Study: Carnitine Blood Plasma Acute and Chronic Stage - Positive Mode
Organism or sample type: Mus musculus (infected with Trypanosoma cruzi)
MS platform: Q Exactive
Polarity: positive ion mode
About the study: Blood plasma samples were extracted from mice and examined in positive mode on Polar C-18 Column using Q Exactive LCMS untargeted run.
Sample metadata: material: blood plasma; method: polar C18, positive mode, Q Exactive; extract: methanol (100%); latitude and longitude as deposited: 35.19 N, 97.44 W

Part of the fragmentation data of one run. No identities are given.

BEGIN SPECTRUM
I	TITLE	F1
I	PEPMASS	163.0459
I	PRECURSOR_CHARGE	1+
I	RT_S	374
#M/Z, Rel. Int.
57.0706, 36
80.9307, 54
80.9456, 128
84.9604, 69
98.9561, 36
105.0338, 17
107.0858, 20
116.9664, 205
121.9571, 84
122.0191, 72
138.0343, 64
139.9823, 489
140.0299, 999
163.0460, 650
END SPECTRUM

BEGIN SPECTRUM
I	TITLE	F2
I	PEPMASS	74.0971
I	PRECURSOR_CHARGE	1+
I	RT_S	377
#M/Z, Rel. Int.
56.0502, 118
57.0342, 56
57.0705, 16
70.6804, 13
74.0970, 999
END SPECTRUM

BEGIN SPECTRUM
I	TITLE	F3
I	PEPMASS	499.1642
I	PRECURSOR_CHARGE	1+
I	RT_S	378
#M/Z, Rel. Int.
56.9655, 999
84.9601, 351
98.9757, 462
116.9861, 104
128.9859, 205
143.0013, 178
173.0119, 178
251.0578, 432
319.0831, 137
337.0944, 102
365.0896, 379
453.1581, 669
471.1672, 246
499.1645, 658
END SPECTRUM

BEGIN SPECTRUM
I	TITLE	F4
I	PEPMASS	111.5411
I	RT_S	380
#M/Z, Rel. Int.
57.9357, 20
70.9709, 18
70.9743, 19
78.9998, 47
79.9972, 23
88.0047, 929
89.0024, 999
91.0062, 15
97.0100, 541
98.0076, 447
100.0114, 318
100.9574, 13
106.0151, 20
107.0126, 21
END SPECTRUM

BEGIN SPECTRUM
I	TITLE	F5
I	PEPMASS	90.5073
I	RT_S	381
#M/Z, Rel. Int.
54.0025, 52
70.0660, 59
72.0455, 59
72.0814, 999
END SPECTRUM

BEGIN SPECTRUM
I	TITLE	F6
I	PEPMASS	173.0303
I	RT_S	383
#M/Z, Rel. Int.
80.9931, 50
97.0081, 32
99.0037, 279
104.0089, 54
107.9507, 44
122.0194, 999
130.9668, 54
131.9682, 49
132.0037, 413
145.0353, 177
148.9769, 48
149.9804, 52
150.0142, 899
173.0298, 233
END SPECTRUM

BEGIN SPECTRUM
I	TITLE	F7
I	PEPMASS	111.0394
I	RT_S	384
#M/Z, Rel. Int.
57.9355, 11
78.9994, 25
88.0047, 999
97.0099, 559
100.0114, 101
106.0151, 21
END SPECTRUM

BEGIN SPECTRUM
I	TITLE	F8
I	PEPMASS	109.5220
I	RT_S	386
#M/Z, Rel. Int.
67.0549, 13
69.0454, 40
71.0576, 11
71.9408, 11
72.9377, 47
74.9979, 52
77.9993, 123
86.0068, 33
87.0045, 999
89.0087, 23
90.9482, 26
93.0452, 25
96.0098, 88
98.0140, 125
END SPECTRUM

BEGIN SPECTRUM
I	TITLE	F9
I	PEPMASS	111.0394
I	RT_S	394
#M/Z, Rel. Int.
57.9356, 12
78.9994, 53
88.0047, 999
89.0069, 10
97.0099, 594
100.0113, 72
106.0153, 37
END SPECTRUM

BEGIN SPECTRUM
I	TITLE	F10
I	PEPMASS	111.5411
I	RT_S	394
#M/Z, Rel. Int.
57.9356, 46
67.9906, 15
77.0133, 14
78.9995, 23
79.9971, 21
88.0047, 999
89.0023, 751
91.0064, 18
97.0099, 486
98.0077, 377
100.0113, 242
106.0150, 50
107.0128, 40
109.0197, 15
END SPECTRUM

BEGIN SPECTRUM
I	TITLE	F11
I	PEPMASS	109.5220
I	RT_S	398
#M/Z, Rel. Int.
67.0549, 24
69.0454, 64
71.9408, 29
72.9376, 46
74.9981, 43
77.9993, 136
84.0038, 19
86.0069, 33
87.0045, 999
89.0088, 39
90.9482, 36
93.0452, 11
96.0097, 129
98.0140, 157
END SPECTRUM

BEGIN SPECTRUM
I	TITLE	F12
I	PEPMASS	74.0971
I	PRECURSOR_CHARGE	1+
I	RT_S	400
#M/Z, Rel. Int.
56.0502, 112
57.0343, 46
57.0456, 6
57.0706, 15
70.9089, 7
74.0970, 999
END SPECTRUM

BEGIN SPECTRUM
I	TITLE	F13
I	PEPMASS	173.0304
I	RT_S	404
#M/Z, Rel. Int.
80.9931, 52
97.0081, 40
99.0037, 342
104.0090, 44
107.9509, 33
122.0194, 999
130.9666, 57
131.9680, 48
132.0036, 391
145.0352, 210
148.9770, 56
149.9795, 73
150.0142, 975
173.0298, 263
END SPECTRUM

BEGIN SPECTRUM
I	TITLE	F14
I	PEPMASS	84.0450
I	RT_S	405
#M/Z, Rel. Int.
56.0502, 177
84.0449, 999
END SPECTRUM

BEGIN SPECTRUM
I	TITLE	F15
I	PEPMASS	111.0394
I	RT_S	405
#M/Z, Rel. Int.
57.9355, 20
78.9992, 50
88.0047, 999
97.0099, 587
98.9618, 12
100.0113, 55
106.0153, 32
END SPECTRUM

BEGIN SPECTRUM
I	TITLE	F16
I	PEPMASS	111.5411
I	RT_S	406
#M/Z, Rel. Int.
67.9904, 14
70.0659, 12
77.0133, 15
78.9994, 24
79.9971, 42
88.0047, 999
89.0023, 930
91.0063, 23
97.0099, 582
98.0076, 532
98.9617, 23
100.0113, 300
106.0150, 16
107.0125, 15
END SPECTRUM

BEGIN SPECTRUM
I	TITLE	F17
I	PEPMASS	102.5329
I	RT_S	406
#M/Z, Rel. Int.
54.0617, 28
56.9655, 999
60.0449, 35
70.0133, 145
74.0970, 39
79.0184, 372
85.0289, 35
88.0238, 150
END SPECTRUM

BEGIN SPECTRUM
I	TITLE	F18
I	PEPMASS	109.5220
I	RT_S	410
#M/Z, Rel. Int.
67.0549, 22
69.0453, 50
71.9409, 29
72.9376, 54
74.9982, 42
77.9993, 137
82.0657, 21
86.0069, 25
87.0045, 999
89.0087, 22
90.9482, 31
96.0097, 116
98.0140, 150
99.0142, 12
END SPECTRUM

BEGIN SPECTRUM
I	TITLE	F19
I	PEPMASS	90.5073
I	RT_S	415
#M/Z, Rel. Int.
70.0661, 65
71.0560, 85
71.0593, 80
72.0814, 999
END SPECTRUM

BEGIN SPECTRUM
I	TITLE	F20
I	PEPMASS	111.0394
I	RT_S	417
#M/Z, Rel. Int.
57.9355, 11
69.9645, 23
69.9685, 14
78.9993, 46
88.0047, 999
97.0099, 584
100.0113, 84
106.0152, 34
END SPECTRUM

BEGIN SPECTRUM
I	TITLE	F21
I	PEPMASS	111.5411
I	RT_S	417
#M/Z, Rel. Int.
57.9356, 36
77.0136, 13
78.9994, 54
79.9970, 64
88.0047, 999
89.0023, 884
91.0064, 18
97.0099, 516
98.0076, 497
98.9615, 13
100.0113, 291
106.0153, 36
107.0130, 42
END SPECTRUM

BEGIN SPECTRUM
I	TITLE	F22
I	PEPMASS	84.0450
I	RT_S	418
#M/Z, Rel. Int.
56.0502, 177
69.0579, 6
84.0449, 999
END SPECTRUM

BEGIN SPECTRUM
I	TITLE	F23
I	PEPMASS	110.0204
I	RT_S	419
#M/Z, Rel. Int.
69.0454, 65
71.9409, 23
72.9378, 43
74.9983, 25
77.9993, 161
82.0657, 25
87.0045, 999
90.9483, 38
93.0450, 12
96.0097, 158
98.0140, 59
99.0144, 15
110.0201, 65
END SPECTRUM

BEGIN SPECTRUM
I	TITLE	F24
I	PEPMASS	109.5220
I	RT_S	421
#M/Z, Rel. Int.
67.0550, 28
69.0454, 59
71.9408, 34
72.9376, 45
74.9983, 60
77.9993, 118
82.0657, 27
86.0069, 28
87.0045, 999
89.0088, 26
90.9483, 37
93.0450, 24
96.0097, 105
98.0140, 184
END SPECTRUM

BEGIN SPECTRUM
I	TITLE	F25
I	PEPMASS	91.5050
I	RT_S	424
#M/Z, Rel. Int.
52.0189, 204
65.0391, 999
70.0303, 876
END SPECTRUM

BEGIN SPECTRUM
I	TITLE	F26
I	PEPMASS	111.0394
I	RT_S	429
#M/Z, Rel. Int.
57.9356, 17
70.9081, 15
78.9992, 35
88.0047, 999
97.0099, 482
100.0113, 66
106.0151, 23
END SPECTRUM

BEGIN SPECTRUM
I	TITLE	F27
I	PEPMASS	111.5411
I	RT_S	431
#M/Z, Rel. Int.
57.9354, 38
67.9907, 16
78.9995, 38
79.9973, 45
88.0047, 999
89.0023, 991
91.0060, 18
97.0099, 524
98.0077, 472
98.9615, 17
100.0113, 288
106.0151, 57
107.0126, 12
109.0195, 11
END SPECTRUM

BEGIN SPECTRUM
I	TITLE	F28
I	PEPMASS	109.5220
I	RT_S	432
#M/Z, Rel. Int.
67.0549, 42
69.0452, 55
71.9408, 42
72.9376, 54
74.9980, 61
77.9993, 149
82.0657, 29
86.0069, 47
87.0045, 999
89.0089, 27
90.9481, 31
93.0450, 15
96.0096, 112
98.0140, 221
END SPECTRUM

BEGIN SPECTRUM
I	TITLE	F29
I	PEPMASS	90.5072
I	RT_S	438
#M/Z, Rel. Int.
59.9057, 90
65.0392, 136
72.0813, 999
END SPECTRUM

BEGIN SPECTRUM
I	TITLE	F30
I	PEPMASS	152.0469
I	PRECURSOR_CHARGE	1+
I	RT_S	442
#M/Z, Rel. Int.
78.9993, 82
88.0047, 999
97.0099, 411
100.0145, 80
106.0151, 20
110.0715, 19
111.0205, 938
115.9643, 320
116.9723, 54
120.0256, 66
133.9748, 135
138.9802, 89
139.9882, 25
152.0470, 15
END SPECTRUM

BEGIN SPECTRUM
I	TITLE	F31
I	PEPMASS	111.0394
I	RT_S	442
#M/Z, Rel. Int.
57.9356, 19
78.9992, 47
88.0047, 999
97.0099, 511
98.9619, 18
100.0111, 53
106.0153, 29
END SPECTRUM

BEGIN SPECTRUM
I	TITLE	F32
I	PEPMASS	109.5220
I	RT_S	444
#M/Z, Rel. Int.
67.0550, 29
69.0453, 68
71.9408, 34
72.9376, 49
74.9981, 63
77.9992, 117
84.0035, 15
86.0069, 46
87.0045, 999
89.0090, 42
90.9482, 26
93.0452, 28
96.0097, 91
98.0140, 192
END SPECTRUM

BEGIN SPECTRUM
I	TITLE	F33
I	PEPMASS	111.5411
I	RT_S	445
#M/Z, Rel. Int.
57.9356, 36
59.9310, 16
78.9995, 41
79.9972, 19
88.0047, 999
89.0023, 836
91.0063, 38
97.0099, 467
98.0077, 468
98.9622, 18
100.0113, 233
106.0152, 41
107.0131, 34
109.0193, 12
END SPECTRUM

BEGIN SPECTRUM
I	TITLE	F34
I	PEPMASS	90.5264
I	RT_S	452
#M/Z, Rel. Int.
65.0392, 149
71.0576, 381
72.0815, 999
END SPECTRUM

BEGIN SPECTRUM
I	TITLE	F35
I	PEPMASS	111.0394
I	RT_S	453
#M/Z, Rel. Int.
78.9995, 32
88.0047, 999
97.0099, 532
98.9618, 21
100.0112, 64
106.0150, 28
END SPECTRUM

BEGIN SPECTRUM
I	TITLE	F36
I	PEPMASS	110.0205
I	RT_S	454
#M/Z, Rel. Int.
69.0453, 63
71.0709, 14
71.9411, 11
72.9378, 38
74.9983, 28
77.9993, 137
82.0657, 26
87.0045, 999
90.9482, 39
93.0454, 12
96.0098, 117
98.0141, 78
99.0136, 36
110.0201, 114
END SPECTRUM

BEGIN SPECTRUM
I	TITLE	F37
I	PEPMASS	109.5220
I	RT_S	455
#M/Z, Rel. Int.
67.0549, 27
68.0502, 14
69.0454, 60
71.9409, 37
72.9377, 40
74.9981, 61
77.9993, 133
86.0069, 31
87.0045, 999
89.0087, 14
90.9482, 14
93.0453, 14
96.0098, 113
98.0140, 231
END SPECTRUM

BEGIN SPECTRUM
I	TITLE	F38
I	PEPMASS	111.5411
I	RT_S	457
#M/Z, Rel. Int.
57.9355, 19
59.9311, 12
70.8775, 14
78.9992, 19
79.9972, 39
88.0047, 999
89.0023, 875
91.0061, 18
97.0100, 470
98.0076, 519
98.9616, 14
100.0113, 245
106.0152, 18
107.0127, 14
END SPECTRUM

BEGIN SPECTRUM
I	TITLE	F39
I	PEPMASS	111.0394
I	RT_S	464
#M/Z, Rel. Int.
57.9355, 11
78.9993, 51
88.0047, 999
97.0099, 528
98.9616, 11
100.0111, 64
106.0153, 32
END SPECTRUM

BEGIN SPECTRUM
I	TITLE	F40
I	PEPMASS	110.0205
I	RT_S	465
#M/Z, Rel. Int.
69.0454, 70
70.9086, 27
71.9408, 16
72.9376, 56
74.9981, 13
77.9992, 132
82.0658, 11
87.0045, 999
90.9483, 35
93.0452, 38
96.0096, 120
98.0139, 75
99.0141, 29
110.0203, 110
END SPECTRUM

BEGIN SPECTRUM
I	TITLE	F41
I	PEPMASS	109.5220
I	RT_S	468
#M/Z, Rel. Int.
67.0546, 27
69.0453, 81
71.9408, 45
72.9377, 30
74.9981, 80
77.9992, 136
82.0657, 18
86.0069, 17
87.0045, 999
89.0089, 33
90.9482, 32
93.0452, 30
96.0098, 117
98.0140, 213
END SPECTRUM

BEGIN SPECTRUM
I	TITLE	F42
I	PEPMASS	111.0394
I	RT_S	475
#M/Z, Rel. Int.
57.9357, 10
78.9994, 49
88.0047, 999
97.0099, 535
100.0110, 46
106.0150, 28
END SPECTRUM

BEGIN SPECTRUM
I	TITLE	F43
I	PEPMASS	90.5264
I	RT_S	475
#M/Z, Rel. Int.
52.4943, 59
61.3729, 53
65.0394, 78
71.2570, 88
71.2604, 107
72.0814, 999
79.5704, 56
END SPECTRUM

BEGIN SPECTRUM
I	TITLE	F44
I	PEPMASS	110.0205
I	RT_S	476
#M/Z, Rel. Int.
69.0453, 80
71.9407, 11
72.9377, 33
74.9980, 12
77.9993, 141
82.0655, 23
87.0044, 999
90.9482, 32
93.0452, 27
96.0097, 107
98.0140, 87
99.0134, 14
110.0203, 133
END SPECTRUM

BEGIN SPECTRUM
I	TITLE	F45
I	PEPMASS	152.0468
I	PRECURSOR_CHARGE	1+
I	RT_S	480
#M/Z, Rel. Int.
78.9993, 70
88.0047, 900
97.0099, 399
100.0146, 62
106.0151, 24
110.0714, 18
111.0205, 999
115.9643, 300
116.9723, 52
120.0257, 57
124.0869, 17
133.9747, 129
138.9801, 74
139.9880, 22
END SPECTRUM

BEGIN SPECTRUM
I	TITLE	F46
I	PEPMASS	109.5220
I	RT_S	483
#M/Z, Rel. Int.
67.0548, 14
68.9939, 13
69.0454, 85
71.9408, 56
72.9378, 51
74.9983, 76
77.9993, 139
86.0067, 32
87.0045, 999
89.0086, 20
90.9481, 13
93.0450, 45
96.0098, 118
98.0140, 278
END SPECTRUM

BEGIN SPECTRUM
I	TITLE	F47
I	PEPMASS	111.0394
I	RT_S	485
#M/Z, Rel. Int.
57.9355, 11
78.9994, 53
88.0047, 999
97.0100, 539
100.0111, 60
106.0152, 31
END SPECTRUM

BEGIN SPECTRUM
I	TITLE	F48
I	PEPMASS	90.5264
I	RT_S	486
#M/Z, Rel. Int.
53.2796, 71
55.1540, 67
65.0388, 65
68.7450, 66
72.0814, 999
73.4822, 66
END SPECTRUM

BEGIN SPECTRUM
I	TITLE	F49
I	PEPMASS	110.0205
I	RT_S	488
#M/Z, Rel. Int.
69.0454, 103
71.9408, 26
72.9378, 43
74.9981, 39
77.9993, 145
87.0045, 999
90.9483, 16
93.0451, 34
96.0097, 112
98.0141, 74
99.0134, 28
110.0202, 134
END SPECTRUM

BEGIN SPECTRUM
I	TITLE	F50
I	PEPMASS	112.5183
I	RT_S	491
#M/Z, Rel. Int.
59.9309, 35
69.0341, 82
70.0294, 47
79.9969, 41
86.0605, 19
89.0024, 999
90.0011, 196
96.0083, 32
98.0076, 533
99.0063, 130
100.9571, 18
101.0114, 104
107.0129, 27
110.0165, 23
END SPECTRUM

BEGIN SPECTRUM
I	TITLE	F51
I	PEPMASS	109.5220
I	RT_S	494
#M/Z, Rel. Int.
65.9930, 36
67.0549, 31
69.0454, 108
71.9409, 42
72.9379, 44
74.9982, 51
77.9992, 141
86.0070, 45
87.0045, 999
89.0088, 42
90.9482, 41
93.0453, 19
96.0096, 129
98.0140, 268
END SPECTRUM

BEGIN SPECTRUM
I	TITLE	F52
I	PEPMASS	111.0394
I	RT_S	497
#M/Z, Rel. Int.
57.9355, 10
78.9994, 49
88.0047, 999
97.0099, 579
98.9615, 20
100.0112, 70
106.0151, 29
END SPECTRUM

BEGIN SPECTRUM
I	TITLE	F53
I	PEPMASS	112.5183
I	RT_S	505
#M/Z, Rel. Int.
59.9311, 17
69.0342, 54
70.0295, 22
76.9336, 11
79.9974, 51
89.0024, 999
90.0011, 207
96.0086, 24
96.0815, 15
98.0076, 598
99.0066, 119
101.0114, 71
107.0131, 43
110.0165, 10
END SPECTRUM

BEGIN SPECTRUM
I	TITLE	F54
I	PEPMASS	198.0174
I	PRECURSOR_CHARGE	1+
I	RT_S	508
#M/Z, Rel. Int.
55.0550, 31
69.0708, 40
74.9381, 316
83.0859, 43
91.0546, 817
92.9488, 44
97.0292, 30
115.9644, 999
126.9557, 57
133.9747, 276
156.1739, 31
156.9658, 38
156.9907, 269
181.1015, 30
END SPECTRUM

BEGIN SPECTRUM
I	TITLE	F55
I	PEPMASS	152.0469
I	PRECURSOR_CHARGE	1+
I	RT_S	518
#M/Z, Rel. Int.
69.9939, 21
78.9993, 67
88.0047, 855
97.0099, 384
100.0147, 58
106.0151, 17
110.0713, 22
111.0205, 999
115.9643, 303
116.9724, 49
120.0256, 38
133.9747, 117
138.9801, 82
139.9881, 27
END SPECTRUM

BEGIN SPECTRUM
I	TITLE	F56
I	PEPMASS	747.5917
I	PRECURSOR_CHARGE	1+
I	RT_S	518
#M/Z, Rel. Int.
60.0815, 30
67.0546, 17
71.0735, 27
86.0970, 244
101.0409, 21
124.9998, 147
184.0733, 764
185.0768, 93
407.2925, 33
747.5927, 999
END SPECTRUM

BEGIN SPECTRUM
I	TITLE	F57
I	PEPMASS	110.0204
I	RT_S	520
#M/Z, Rel. Int.
55.9351, 12
68.0502, 29
69.0453, 169
71.9410, 12
72.9377, 47
74.9982, 28
77.9992, 123
87.0045, 999
90.9481, 31
93.0452, 39
96.0097, 114
98.0140, 86
99.0137, 44
110.0203, 249
END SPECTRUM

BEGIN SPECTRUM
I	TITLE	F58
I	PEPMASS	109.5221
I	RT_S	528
#M/Z, Rel. Int.
67.0548, 31
68.0502, 48
69.0454, 165
71.9410, 33
72.9378, 51
74.9982, 49
77.9993, 152
86.0068, 31
87.0045, 999
89.0087, 55
90.9486, 29
93.0452, 42
96.0098, 111
98.0140, 205
END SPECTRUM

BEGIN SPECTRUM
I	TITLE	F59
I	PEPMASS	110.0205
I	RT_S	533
#M/Z, Rel. Int.
68.0503, 43
68.9939, 10
69.0454, 217
72.9379, 48
77.9993, 130
83.0610, 37
87.0046, 999
90.9481, 29
93.0451, 42
96.0098, 87
98.0141, 53
99.0138, 18
110.0203, 178
END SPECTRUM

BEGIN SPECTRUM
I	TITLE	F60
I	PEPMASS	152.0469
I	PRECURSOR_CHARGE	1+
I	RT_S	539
#M/Z, Rel. Int.
69.9939, 20
78.9993, 86
88.0047, 898
97.0099, 391
100.0147, 72
110.0714, 33
111.0205, 999
115.9643, 309
116.9724, 45
120.0257, 49
124.0871, 19
133.9747, 127
138.9801, 68
139.9881, 26
END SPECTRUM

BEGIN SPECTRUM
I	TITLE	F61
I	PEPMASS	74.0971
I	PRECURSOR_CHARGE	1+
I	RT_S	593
#M/Z, Rel. Int.
56.0502, 108
57.0343, 9
57.0706, 16
70.0065, 8
74.0970, 999
END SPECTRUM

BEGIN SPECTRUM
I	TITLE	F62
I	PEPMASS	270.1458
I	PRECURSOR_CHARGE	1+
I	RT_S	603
#M/Z, Rel. Int.
57.0707, 242
81.0453, 142
83.9170, 146
142.9682, 147
161.0832, 206
184.8887, 167
224.1260, 153
229.1202, 209
270.1446, 999
END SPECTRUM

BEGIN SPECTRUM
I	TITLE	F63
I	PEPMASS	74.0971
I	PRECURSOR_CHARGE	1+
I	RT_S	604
#M/Z, Rel. Int.
56.0503, 107
57.0343, 8
57.0707, 13
74.0970, 999
END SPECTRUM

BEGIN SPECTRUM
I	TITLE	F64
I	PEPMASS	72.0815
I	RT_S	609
#M/Z, Rel. Int.
53.0394, 9
54.0345, 7
55.0186, 23
55.0550, 255
56.0502, 16
57.0580, 101
70.0658, 7
72.0814, 999
END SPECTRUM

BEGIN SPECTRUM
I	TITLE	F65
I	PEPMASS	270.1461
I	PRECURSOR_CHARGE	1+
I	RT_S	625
#M/Z, Rel. Int.
57.0706, 186
95.0604, 122
122.9003, 112
133.9827, 144
137.0816, 102
142.0502, 118
146.0715, 154
161.0819, 116
181.9205, 98
187.0984, 126
228.1239, 127
229.1201, 127
270.1447, 999
END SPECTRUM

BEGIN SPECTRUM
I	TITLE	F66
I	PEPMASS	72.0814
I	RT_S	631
#M/Z, Rel. Int.
53.0394, 9
54.0346, 7
55.0186, 27
55.0550, 262
56.0502, 16
57.0580, 110
70.0658, 10
72.0814, 999
END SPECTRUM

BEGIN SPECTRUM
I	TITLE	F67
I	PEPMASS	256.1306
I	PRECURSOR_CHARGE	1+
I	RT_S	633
#M/Z, Rel. Int.
57.0706, 210
67.0297, 95
69.0708, 116
89.0601, 157
92.9861, 92
109.0762, 95
110.0713, 146
149.0816, 111
173.0820, 169
188.0939, 172
214.1100, 124
215.1044, 240
239.1487, 222
256.1302, 999
END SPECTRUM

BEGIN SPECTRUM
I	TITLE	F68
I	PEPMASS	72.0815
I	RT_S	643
#M/Z, Rel. Int.
53.0394, 8
54.0346, 10
55.0186, 39
55.0550, 268
56.0503, 16
57.0581, 101
70.0658, 10
72.0814, 999
END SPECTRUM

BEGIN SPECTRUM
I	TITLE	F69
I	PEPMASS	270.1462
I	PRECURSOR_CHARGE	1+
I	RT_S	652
#M/Z, Rel. Int.
57.0706, 110
67.0549, 97
71.9177, 81
102.8742, 85
110.0716, 85
147.0665, 108
149.0825, 130
161.0822, 114
188.0927, 91
190.1083, 155
241.0179, 95
243.1358, 103
270.1452, 999
END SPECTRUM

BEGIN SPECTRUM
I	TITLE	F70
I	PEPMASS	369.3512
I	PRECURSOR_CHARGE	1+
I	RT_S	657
#M/Z, Rel. Int.
67.0549, 233
69.0706, 177
81.0704, 490
83.0861, 212
93.0704, 198
95.0859, 348
105.0704, 189
107.0857, 215
109.1014, 350
119.0856, 209
135.1166, 269
147.1169, 434
161.1326, 303
369.3503, 999
END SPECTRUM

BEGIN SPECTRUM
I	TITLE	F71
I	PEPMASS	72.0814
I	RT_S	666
#M/Z, Rel. Int.
53.0394, 11
54.0347, 6
55.0186, 39
55.0550, 264
56.0502, 18
57.0581, 101
70.0658, 9
72.0814, 999
END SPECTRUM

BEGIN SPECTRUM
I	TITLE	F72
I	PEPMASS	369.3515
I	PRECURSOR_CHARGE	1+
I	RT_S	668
#M/Z, Rel. Int.
67.0549, 231
69.0705, 205
69.8987, 183
81.0704, 526
93.0703, 184
95.0859, 507
105.0701, 244
107.0855, 164
109.1014, 326
135.1167, 260
147.1168, 445
161.1326, 415
175.1477, 159
369.3505, 999
END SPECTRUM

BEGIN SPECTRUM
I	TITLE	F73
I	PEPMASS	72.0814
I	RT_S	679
#M/Z, Rel. Int.
53.0393, 9
54.0346, 5
55.0186, 44
55.0550, 252
56.0502, 15
57.0580, 101
70.0657, 10
72.0814, 999
END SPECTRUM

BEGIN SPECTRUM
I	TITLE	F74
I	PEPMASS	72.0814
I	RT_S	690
#M/Z, Rel. Int.
53.0393, 7
54.0346, 5
55.0186, 43
55.0550, 251
56.0502, 14
57.0581, 100
70.0658, 10
72.0814, 999
END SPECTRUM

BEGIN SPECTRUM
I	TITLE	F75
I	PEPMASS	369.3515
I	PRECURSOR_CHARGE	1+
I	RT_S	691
#M/Z, Rel. Int.
67.0549, 248
81.0704, 494
93.0702, 191
95.0860, 403
105.0702, 230
107.0857, 180
109.1016, 344
119.0857, 203
121.1013, 161
133.1010, 152
135.1170, 309
147.1169, 602
161.1325, 316
369.3501, 999
END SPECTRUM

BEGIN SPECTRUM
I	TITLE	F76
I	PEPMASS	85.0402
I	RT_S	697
#M/Z, Rel. Int.
56.0503, 72
57.0455, 81
58.0659, 828
68.0501, 999
85.0402, 855
END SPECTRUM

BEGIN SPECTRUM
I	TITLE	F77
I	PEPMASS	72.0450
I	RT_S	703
#M/Z, Rel. Int.
53.0394, 38
54.0347, 31
55.0186, 162
55.0550, 999
56.0503, 55
57.0581, 389
70.0658, 40
72.0450, 328
END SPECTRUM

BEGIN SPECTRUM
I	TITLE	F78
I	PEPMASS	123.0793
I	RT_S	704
#M/Z, Rel. Int.
54.0346, 20
80.0501, 29
81.0454, 42
82.0531, 999
95.0496, 52
95.0607, 25
96.0561, 18
96.0640, 15
96.0810, 16
106.0656, 18
123.0792, 101
END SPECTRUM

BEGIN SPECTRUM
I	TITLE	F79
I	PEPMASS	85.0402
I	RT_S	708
#M/Z, Rel. Int.
56.0501, 67
57.0455, 71
58.0659, 774
68.0502, 999
85.0402, 897
END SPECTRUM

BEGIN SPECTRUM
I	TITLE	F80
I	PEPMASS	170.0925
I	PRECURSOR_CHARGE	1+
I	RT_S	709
#M/Z, Rel. Int.
56.0503, 37
59.0611, 68
69.0704, 22
83.0609, 78
92.0499, 153
93.0577, 207
97.0765, 36
98.0717, 49
99.0922, 24
124.0871, 175
125.0711, 32
128.1434, 30
128.9510, 25
170.0964, 999
END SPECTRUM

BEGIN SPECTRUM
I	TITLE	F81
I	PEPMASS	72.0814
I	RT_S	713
#M/Z, Rel. Int.
53.0394, 9
54.0346, 6
55.0186, 51
55.0550, 274
56.0502, 15
57.0581, 107
70.0658, 12
72.0814, 999
END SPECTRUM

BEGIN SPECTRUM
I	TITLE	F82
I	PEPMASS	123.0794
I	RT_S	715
#M/Z, Rel. Int.
54.0346, 27
68.0501, 15
79.0549, 17
80.0499, 27
81.0453, 38
82.0531, 999
95.0496, 59
95.0610, 22
96.0563, 19
96.0642, 22
96.0812, 19
106.0656, 25
108.0685, 16
123.0783, 95
END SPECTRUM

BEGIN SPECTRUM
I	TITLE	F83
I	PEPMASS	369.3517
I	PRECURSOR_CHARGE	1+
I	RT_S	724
#M/Z, Rel. Int.
67.0549, 210
69.0705, 207
81.0704, 409
83.0861, 156
93.0704, 193
95.0860, 454
105.0702, 195
107.0857, 163
109.1016, 384
119.0861, 188
135.1169, 218
147.1169, 402
161.1326, 390
369.3505, 999
END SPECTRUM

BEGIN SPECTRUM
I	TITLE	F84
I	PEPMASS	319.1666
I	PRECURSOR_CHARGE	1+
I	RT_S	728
#M/Z, Rel. Int.
57.9356, 30
59.9309, 35
84.9604, 134
198.9045, 90
212.8719, 69
213.1140, 69
216.9154, 39
237.1141, 69
247.8878, 36
254.8940, 62
272.9023, 78
277.9094, 74
295.9106, 87
319.1670, 999
END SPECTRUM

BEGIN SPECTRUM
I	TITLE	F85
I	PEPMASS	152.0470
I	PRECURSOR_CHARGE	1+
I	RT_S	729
#M/Z, Rel. Int.
69.9940, 27
78.9994, 94
88.0047, 971
91.0094, 11
97.0100, 209
98.9616, 13
100.0146, 69
111.0205, 999
115.9643, 326
116.9723, 49
133.9747, 141
138.9801, 77
139.9881, 26
END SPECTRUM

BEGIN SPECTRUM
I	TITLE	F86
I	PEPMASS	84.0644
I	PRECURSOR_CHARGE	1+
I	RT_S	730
#M/Z, Rel. Int.
56.0503, 999
57.0536, 92
67.0297, 23
67.0549, 22
END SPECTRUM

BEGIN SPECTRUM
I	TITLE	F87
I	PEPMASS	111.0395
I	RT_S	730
#M/Z, Rel. Int.
78.9994, 51
87.0046, 15
88.0047, 999
97.0100, 584
98.9613, 11
100.0116, 13
106.0152, 16
END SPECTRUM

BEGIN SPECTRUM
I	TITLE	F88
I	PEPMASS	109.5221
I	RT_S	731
#M/Z, Rel. Int.
72.9378, 38
77.9994, 141
86.0068, 37
87.0045, 999
90.9483, 27
96.0098, 119
98.0140, 39
END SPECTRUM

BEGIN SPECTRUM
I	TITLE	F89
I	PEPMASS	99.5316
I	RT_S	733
#M/Z, Rel. Int.
55.0550, 657
57.0455, 999
58.0659, 515
71.8892, 620
72.0451, 389
72.0812, 718
82.0290, 452
83.0131, 465
83.8968, 376
END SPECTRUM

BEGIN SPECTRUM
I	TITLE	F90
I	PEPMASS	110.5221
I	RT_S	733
#M/Z, Rel. Int.
57.9355, 10
72.9376, 66
77.9993, 117
78.9995, 31
87.0045, 999
88.0047, 870
90.9482, 37
96.0098, 106
97.0099, 399
99.0140, 44
106.0150, 34
END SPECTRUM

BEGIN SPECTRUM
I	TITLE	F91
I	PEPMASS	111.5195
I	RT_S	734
#M/Z, Rel. Int.
56.0712, 17
56.9656, 20
57.9359, 17
78.9993, 26
88.0047, 999
89.0024, 439
97.0099, 564
98.0076, 281
100.0112, 113
106.0144, 15
END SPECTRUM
